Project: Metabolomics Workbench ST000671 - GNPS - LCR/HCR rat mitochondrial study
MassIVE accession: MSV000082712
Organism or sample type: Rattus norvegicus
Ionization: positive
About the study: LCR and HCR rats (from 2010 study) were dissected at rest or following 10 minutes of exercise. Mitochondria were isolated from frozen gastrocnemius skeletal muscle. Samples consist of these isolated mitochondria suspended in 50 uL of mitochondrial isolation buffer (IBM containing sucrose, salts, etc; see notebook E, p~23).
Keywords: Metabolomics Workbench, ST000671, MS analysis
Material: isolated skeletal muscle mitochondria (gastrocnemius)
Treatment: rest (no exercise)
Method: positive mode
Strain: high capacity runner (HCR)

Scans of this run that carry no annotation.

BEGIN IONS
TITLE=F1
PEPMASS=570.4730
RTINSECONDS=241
570.4700 100
553.4560 7
553.4360 10
441.3114 31
430.3374 3
427.3057 15
427.2914 2
315.1970 3
315.1757 19
294.1543 1
291.2265 2
209.1145 2
177.1093 2
177.0907 11
165.0876 4
133.0854 3
121.0670 2
89.0596 2
END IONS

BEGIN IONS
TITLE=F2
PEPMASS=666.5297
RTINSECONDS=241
666.5242 100
649.4386 29
537.3228 3
323.2447 2
277.2118 3
235.2000 1
233.1977 1
197.0845 4
191.1080 1
177.1082 2
133.0864 5
100.1128 7
END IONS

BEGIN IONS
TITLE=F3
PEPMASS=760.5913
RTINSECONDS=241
760.5902 100
758.1692 2
743.5593 15
743.4586 2
742.5093 2
631.4451 3
617.4230 6
603.4076 2
461.4038 1
417.3735 4
291.2238 2
275.2350 1
184.0706 2
177.1096 2
175.0957 1
165.0909 1
133.0863 2
89.0608 1
END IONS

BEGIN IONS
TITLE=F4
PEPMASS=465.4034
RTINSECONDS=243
465.4011 100
278.2128 17
277.2049 29
165.0919 9
147.0807 4
135.0776 8
59.0614 11
END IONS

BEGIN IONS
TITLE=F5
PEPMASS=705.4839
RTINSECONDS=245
705.4890 100
133.0867 2
END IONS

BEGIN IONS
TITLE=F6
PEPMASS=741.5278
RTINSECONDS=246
733.0157 100
177.1086 7
133.0883 11
END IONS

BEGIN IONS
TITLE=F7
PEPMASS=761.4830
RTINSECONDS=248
761.4869 100
744.5731 3
744.4622 10
743.5633 2
726.4952 2
688.3994 2
632.3295 1
219.1735 81
203.1433 3
179.1051 4
163.1105 1
END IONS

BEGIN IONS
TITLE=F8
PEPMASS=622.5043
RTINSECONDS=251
622.5022 100
605.4117 71
604.4299 5
493.2930 2
277.2152 2
235.1983 2
234.2015 12
133.0847 2
100.1117 8
89.0620 9
83.0846 3
END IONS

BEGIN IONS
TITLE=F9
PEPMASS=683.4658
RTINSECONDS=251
683.4721 100
666.3734 5
666.3523 25
642.2808 9
623.3765 6
618.8828 1
532.2803 5
441.1904 2
307.1170 4
277.2173 7
251.1655 2
237.1576 3
219.1741 3
134.0672 3
133.0643 2
121.0641 2
119.0837 1
89.0626 2
END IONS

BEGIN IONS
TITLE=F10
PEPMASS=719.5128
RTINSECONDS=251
710.9932 100
702.2645 30
327.1631 10
277.2129 6
219.1282 11
209.1111 16
178.1206 20
165.0890 14
133.0827 13
101.1046 4
100.1171 15
57.0743 8
END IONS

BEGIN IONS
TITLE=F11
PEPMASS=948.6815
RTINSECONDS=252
948.6740 100
144.1594 1
143.1546 7
131.0706 1
100.1108 1
END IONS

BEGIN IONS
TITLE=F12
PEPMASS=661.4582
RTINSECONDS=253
661.4546 100
147.0777 1
END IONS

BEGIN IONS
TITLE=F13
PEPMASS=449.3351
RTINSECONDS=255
449.3365 100
350.3441 8
59.0611 38
END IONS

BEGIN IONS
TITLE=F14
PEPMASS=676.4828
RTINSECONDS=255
676.4780 100
667.9920 2
667.9703 6
659.4897 4
641.4553 5
641.4395 1
616.1678 14
529.3248 2
307.2410 2
291.1875 2
277.2096 5
277.1796 2
267.1334 1
265.1677 1
233.1805 1
179.0699 3
177.1107 3
133.0856 3
END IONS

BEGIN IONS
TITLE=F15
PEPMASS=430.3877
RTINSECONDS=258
430.3883 100
395.3429 3
370.1415 6
297.2842 13
174.1527 10
102.1250 8
100.1138 3
88.0757 2
END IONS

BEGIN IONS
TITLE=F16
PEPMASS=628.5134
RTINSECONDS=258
628.5075 100
611.4852 26
611.4167 3
499.3657 2
485.3475 19
471.3300 2
417.3792 2
359.2057 8
291.2308 5
209.1171 2
177.0927 7
165.0944 1
133.0695 3
89.0639 3
END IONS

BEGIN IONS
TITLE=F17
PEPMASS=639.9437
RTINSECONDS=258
639.9415 100
147.0822 2
133.0874 10
121.0626 6
END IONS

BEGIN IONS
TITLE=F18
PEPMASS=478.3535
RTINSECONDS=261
478.3517 20
88.1119 100
88.0795 10
END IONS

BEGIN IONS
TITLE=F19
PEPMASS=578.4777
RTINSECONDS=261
578.4719 100
561.3855 50
561.3505 5
279.2255 5
278.2261 5
256.1640 1
235.1682 1
234.1956 2
233.1800 4
222.1399 1
221.1387 4
178.1113 2
133.0898 6
121.0657 2
100.1117 23
91.0712 3
END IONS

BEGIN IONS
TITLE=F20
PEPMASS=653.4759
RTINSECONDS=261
653.4814 100
644.9564 44
588.8879 34
524.3231 7
447.1743 3
325.2099 6
177.1285 2
133.0847 14
89.0590 7
END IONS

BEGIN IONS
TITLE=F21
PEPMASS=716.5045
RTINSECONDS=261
716.5067 100
714.2720 3
699.5475 40
681.4676 20
573.4017 27
567.4498 2
447.2534 10
417.3744 3
375.2248 4
335.2589 2
291.2224 1
275.2380 1
177.1219 2
177.1069 4
133.0853 5
127.1543 3
89.0647 2
END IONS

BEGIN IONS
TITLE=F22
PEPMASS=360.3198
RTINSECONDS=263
360.3244 100
343.1555 12
325.1138 7
256.0176 1
163.0753 20
127.0431 3
105.0387 6
95.0840 1
88.1123 1
END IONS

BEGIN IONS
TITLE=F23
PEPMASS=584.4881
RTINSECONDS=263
584.4870 100
567.4689 8
567.4476 4
567.3987 3
441.3488 3
441.3203 36
315.1774 11
291.2205 1
209.1157 3
177.0899 4
149.0920 2
133.0833 3
121.0649 2
89.0674 1
89.0574 1
85.1047 3
END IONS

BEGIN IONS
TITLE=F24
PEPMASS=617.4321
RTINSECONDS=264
617.4344 100
319.2541 2
147.0782 3
END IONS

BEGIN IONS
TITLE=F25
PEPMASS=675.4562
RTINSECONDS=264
675.4583 100
526.8010 3
508.3146 2
338.3450 7
338.3323 7
283.1315 2
277.2171 2
165.0898 8
133.0838 1
133.0659 2
57.0717 1
END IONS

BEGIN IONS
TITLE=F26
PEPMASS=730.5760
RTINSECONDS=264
730.5831 100
713.5538 10
601.4320 6
589.4725 3
587.3995 3
573.4149 2
559.4186 2
559.3942 2
559.3762 2
447.2727 2
447.2554 2
447.2348 1
431.4099 1
277.2112 2
184.0840 1
165.0914 1
149.0239 1
133.0869 1
END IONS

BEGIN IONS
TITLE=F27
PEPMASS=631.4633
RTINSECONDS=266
631.4553 100
622.9432 16
446.2401 3
233.1871 2
211.0738 4
165.0905 2
133.0800 6
END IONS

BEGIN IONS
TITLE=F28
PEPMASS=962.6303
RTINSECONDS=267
962.6350 100
898.5605 7
778.5388 1
620.4376 3
532.3779 3
321.2484 2
299.1843 1
277.2068 2
233.1807 1
END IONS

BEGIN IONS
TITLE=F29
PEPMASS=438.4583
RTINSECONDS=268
403.3392 10
378.3081 48
239.1462 42
183.1075 7
101.1154 22
100.1120 100
88.1103 2
84.0821 2
83.0841 9
END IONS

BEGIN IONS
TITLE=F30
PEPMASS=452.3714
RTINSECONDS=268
452.3683 100
435.3740 4
392.2594 7
211.0933 42
73.0353 2
57.0712 4
END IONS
